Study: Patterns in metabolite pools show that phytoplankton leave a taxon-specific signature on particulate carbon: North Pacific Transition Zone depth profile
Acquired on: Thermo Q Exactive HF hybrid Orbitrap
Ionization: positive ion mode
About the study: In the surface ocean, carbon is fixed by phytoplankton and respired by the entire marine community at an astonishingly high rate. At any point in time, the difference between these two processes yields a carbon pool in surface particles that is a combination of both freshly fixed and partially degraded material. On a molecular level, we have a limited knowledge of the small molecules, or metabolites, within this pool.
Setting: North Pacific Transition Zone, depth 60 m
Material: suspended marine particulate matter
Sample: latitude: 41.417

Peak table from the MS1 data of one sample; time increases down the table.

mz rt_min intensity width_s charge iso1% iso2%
130.050 7.35 1.1e5 14 - - -
181.031 7.35 9.7e4 16 - - -
182.118 7.35 9.5e4 19 - - -
87.092 7.35 9.1e4 6 - - -
421.200 7.35 7.8e4 23 - - -
227.512 7.36 1.5e5 13 - - -
189.114 7.36 1.2e5 24 - - -
145.979 7.36 9.0e4 24 - - -
458.883 7.38 1.0e5 26 - - -
172.097 7.39 1.3e5 20 - - -
234.918 7.41 2.6e5 68 - - -
329.174 7.41 1.9e5 17 - - -
199.093 7.41 1.8e5 12 - - -
223.977 7.41 1.2e5 30 - - -
102.055 7.42 1.8e5 17 - - -
288.192 7.42 1.4e5 17 - - -
309.967 7.42 1.3e5 12 - - -
118.048 7.42 1.2e5 8 - - -
85.077 7.42 9.4e4 8 - - -
118.205 7.44 2.2e5 12 - - -
187.127 7.44 1.9e5 96 - - -
118.122 7.44 1.7e5 17 - - -
120.087 7.45 1.5e5 16 - - -
221.035 7.45 1.4e5 16 - - -
234.912 7.47 8.6e4 11 - - -
444.867 7.48 2.5e5 24 - - -
236.916 7.48 2.2e5 65 - - -
227.515 7.48 1.7e5 17 - - -
150.103 7.48 9.1e4 74 - - -
193.155 7.50 2.5e5 18 - - -
326.844 7.50 2.3e5 26 - - -
190.957 7.50 1.9e5 37 - - -
122.071 7.50 1.6e5 55 - - -
125.090 7.51 1.5e5 43 - - -
471.015 7.51 1.1e5 20 - - -
151.087 7.51 1.0e5 86 - - -
323.175 7.51 1.0e5 21 - - -
105.043 7.51 9.9e4 11 - - -
422.184 7.51 9.6e4 9 - - -
311.965 7.51 9.0e4 20 - - -
277.890 7.51 8.4e4 49 - - -
266.223 7.51 6.5e4 95 - - -
118.017 7.53 2.8e5 6 - - -
300.192 7.53 9.6e4 15 - - -
112.076 7.53 9.5e4 18 - - -
353.207 7.53 9.1e4 36 - - -
141.031 7.54 1.1e5 7 - - -
194.887 7.56 1.5e5 63 - - -
117.994 7.57 1.8e5 11 - - -
192.888 7.57 1.5e5 65 - - -
205.126 7.57 1.4e5 17 - - -
657.255 7.57 7.8e4 12 - - -
84.058 7.59 9.3e4 166 - - -
280.121 7.59 6.4e4 6 - - -
107.061 7.59 6.2e4 65 - - -
336.181 7.59 5.8e4 43 - - -
236.910 7.59 5.3e4 7 - - -
183.076 7.60 1.7e5 17 - - -
139.050 7.60 8.4e4 17 - - -
231.124 7.60 4.9e4 68 - - -
148.087 7.62 1.1e5 136 - - -
193.109 7.62 6.9e4 30 - - -
445.152 7.62 6.3e4 6 - - -
373.962 7.62 5.1e4 15 - - -
226.108 7.62 3.4e4 13 - - -
339.608 7.63 5.1e4 5 - - -
115.123 7.63 4.7e4 27 - - -
154.080 7.63 4.3e4 8 - - -
446.865 7.63 4.0e4 36 - - -
268.104 7.65 1.8e5 16 - - -
198.076 7.65 1.6e5 13 - - -
212.895 7.65 6.6e4 23 - - -
312.910 7.65 6.5e4 37 - - -
195.113 7.65 5.1e4 12 - - -
149.060 7.65 5.1e4 128 - - -
164.093 7.65 4.3e4 16 - - -
121.072 7.65 3.9e4 6 - - -
95.086 7.65 3.6e4 9 - - -
340.165 7.65 3.5e4 10 - - -
103.956 7.66 2.1e5 41 - - -
370.234 7.66 6.4e4 30 - - -
329.622 7.66 4.6e4 8 - - -
122.097 7.66 3.7e4 14 - - -
187.999 7.66 3.6e4 20 - - -
288.290 7.68 4.2e4 28 - - -
332.186 7.68 4.0e4 10 - - -
131.118 7.69 2.5e5 78 - - -
176.092 7.69 1.3e5 16 - - -
217.108 7.69 5.6e4 98 - - -
91.095 7.69 4.8e4 31 - - -
167.045 7.69 4.5e4 16 - - -
227.139 7.71 7.5e4 37 - - -
140.118 7.71 6.0e4 27 - - -
245.150 7.71 3.4e4 8 - - -
146.081 7.72 1.2e5 14 - - -
124.076 7.72 6.3e4 103 - - -
146.060 7.72 4.8e4 17 - - -
261.160 7.72 4.2e4 13 - - -
198.113 7.72 3.5e4 15 - - -
94.546 7.74 1.2e5 15 - - -
206.100 7.74 1.0e5 15 - - -
445.152 7.74 7.9e4 6 - - -
115.557 7.74 5.8e4 14 - - -
77.080 7.74 5.4e4 55 - - -
356.938 7.74 4.6e4 34 - - -
222.134 7.74 3.7e4 13 - - -
216.124 7.74 3.4e4 8 - - -
138.136 7.75 9.9e4 17 - - -
105.954 7.75 9.8e4 46 - - -
88.051 7.75 6.3e4 48 - - -
142.123 7.75 4.3e4 33 - - -
182.081 7.75 3.9e4 15 - - -
219.124 7.75 3.5e4 15 - - -
147.984 7.77 2.3e5 74 - - -
138.066 7.77 1.3e5 18 - - -
139.087 7.77 1.2e5 134 - - -
193.020 7.77 9.5e4 16 - - -
210.087 7.77 8.2e4 30 - - -
152.047 7.77 8.2e4 41 - - -
189.113 7.77 7.2e4 80 - - -
144.077 7.77 6.8e4 11 - - -
156.991 7.77 6.7e4 5 - - -
169.108 7.77 6.2e4 21 - - -
162.103 7.77 6.0e4 38 - - -
339.921 7.77 5.3e4 30 - - -
89.035 7.77 5.1e4 52 - - -
130.061 7.77 4.9e4 12 - - -
159.092 7.77 4.6e4 22 - - -
184.108 7.77 4.4e4 22 - - -
399.911 7.77 4.2e4 23 - - -
156.113 7.77 4.2e4 5 - - -
200.128 7.77 4.0e4 14 - - -
183.113 7.77 3.7e4 6 - - -
162.112 7.77 3.2e4 7 - - -
232.138 7.77 3.2e4 10 - - -
202.108 7.77 3.2e4 16 - - -
158.118 7.77 3.1e4 10 - - -
158.154 7.79 9.8e4 37 - - -
208.116 7.79 8.2e4 15 - - -
143.067 7.79 7.6e4 37 - - -
191.089 7.79 6.5e4 18 - - -
229.118 7.79 5.4e4 39 - - -
144.081 7.79 4.3e4 18 - - -
172.110 7.79 4.1e4 19 - - -
385.197 7.79 4.1e4 14 - - -
92.071 7.79 3.6e4 12 - - -
210.076 7.80 4.3e4 12 - - -
87.092 7.85 1.5e5 4 - - -
73.077 7.85 1.2e5 6 - - -
127.062 7.85 1.1e5 68 - - -
63.058 7.85 5.6e4 52 - - -
98.060 7.85 5.3e4 123 - - -
212.258 7.85 4.8e4 10 - - -
148.039 7.85 4.4e4 53 - - -
102.075 7.85 4.2e4 39 - - -
439.211 7.85 3.9e4 10 - - -
333.081 7.85 3.4e4 10 - - -
152.071 7.86 2.1e5 16 - - -
93.138 7.86 1.0e5 13 - - -
231.029 7.86 8.9e4 30 - - -
132.965 7.86 8.6e4 23 - - -
285.030 7.86 6.6e4 40 - - -
187.004 7.86 6.1e4 30 - - -
329.280 7.86 5.4e4 44 - - -
190.097 7.86 5.3e4 104 - - -
120.066 7.86 4.5e4 85 - - -
216.124 7.86 3.8e4 7 - - -
152.118 7.86 3.5e4 19 - - -
132.081 7.86 3.2e4 10 - - -
118.065 7.88 2.4e5 148 - - -
110.060 7.88 1.1e5 57 - - -
93.045 7.88 5.0e4 24 - - -
397.912 7.88 4.8e4 23 - - -
163.087 7.88 4.3e4 25 - - -
176.082 7.88 4.1e4 81 - - -
117.102 7.88 4.1e4 10 - - -
196.097 7.88 3.6e4 6 - - -
169.072 7.88 3.6e4 13 - - -
329.622 7.88 3.3e4 12 - - -
187.108 7.89 1.0e5 130 - - -
425.178 7.89 8.5e4 32 - - -
134.118 7.89 6.7e4 48 - - -
182.032 7.89 6.5e4 29 - - -
132.077 7.89 6.3e4 53 - - -
291.069 7.89 6.1e4 27 - - -
153.066 7.89 5.4e4 61 - - -
256.166 7.89 4.8e4 45 - - -
277.199 7.89 4.5e4 103 - - -
380.174 7.89 4.3e4 26 - - -
166.109 7.89 3.9e4 8 - - -
296.046 7.91 2.7e5 49 - - -
445.152 7.91 8.9e4 13 - - -
138.474 7.91 6.9e4 9 - - -
178.097 7.91 6.2e4 70 - - -
211.300 7.91 6.0e4 23 - - -
329.125 7.91 5.7e4 28 - - -
126.091 7.91 4.6e4 83 - - -
163.033 7.91 4.4e4 19 - - -
243.134 7.91 4.0e4 22 - - -
209.103 7.91 3.5e4 10 - - -
